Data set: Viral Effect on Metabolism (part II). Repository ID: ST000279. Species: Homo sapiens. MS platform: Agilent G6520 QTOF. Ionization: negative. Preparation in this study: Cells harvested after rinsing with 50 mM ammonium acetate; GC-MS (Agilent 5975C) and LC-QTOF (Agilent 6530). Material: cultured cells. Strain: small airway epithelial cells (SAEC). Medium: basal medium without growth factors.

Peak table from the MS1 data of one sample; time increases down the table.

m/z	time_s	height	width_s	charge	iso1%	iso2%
318.037	551	2.0e3	54	-	-	-
790.139	551	1.2e3	16	-	-	-
393.162	552	3.3e3	47	-	-	-
214.022	552	2.4e3	16	-	-	-
530.060	552	1.9e3	52	-	-	-
415.146	552	1.7e3	52	-	-	-
350.107	553	1.6e3	39	-	-	-
590.017	553	1.1e3	44	-	-	-
388.824	553	1.1e3	32	-	-	-
474.101	554	1.4e3	50	-	-	-
136.049	554	1.1e3	21	-	-	-
550.861	554	1.1e3	12	-	-	-
433.181	555	1.2e3	28	-	-	-
937.120	556	1.3e3	76	-	-	-
520.164	556	1.2e3	17	-	-	-
189.046	556	1.1e3	6	-	-	-
353.177	556	1.1e3	11	-	-	-
156.072	557	1.1e3	23	-	-	-
456.991	557	1.1e3	37	-	-	-
265.147	557	1.1e3	29	-	-	-
181.002	558	2.3e3	6	-	-	-
908.056	558	1.3e3	114	-	-	-
949.100	558	1.2e3	75	-	-	-
429.041	559	1.1e3	26	-	-	-
706.153	559	1.0e3	11	-	-	-
432.947	560	2.8e3	84	-	-	-
305.023	560	2.7e3	72	-	-	-
387.039	560	1.1e3	15	-	-	-
428.935	560	1.1e3	12	-	-	-
368.980	561	1.6e3	47	-	-	-
498.371	561	1.5e3	14	-	-	-
434.945	562	2.9e3	83	-	-	-
214.045	562	1.2e3	6	-	-	-
1048.047	562	1.2e3	68	-	-	-
113.034	563	1.4e3	70	-	-	-
289.006	563	1.1e3	7	-	-	-
189.004	564	1.7e3	24	-	-	-
494.962	564	1.2e3	46	-	-	-
794.951	564	1.1e3	49	-	-	-
461.049	565	1.3e3	51	-	-	-
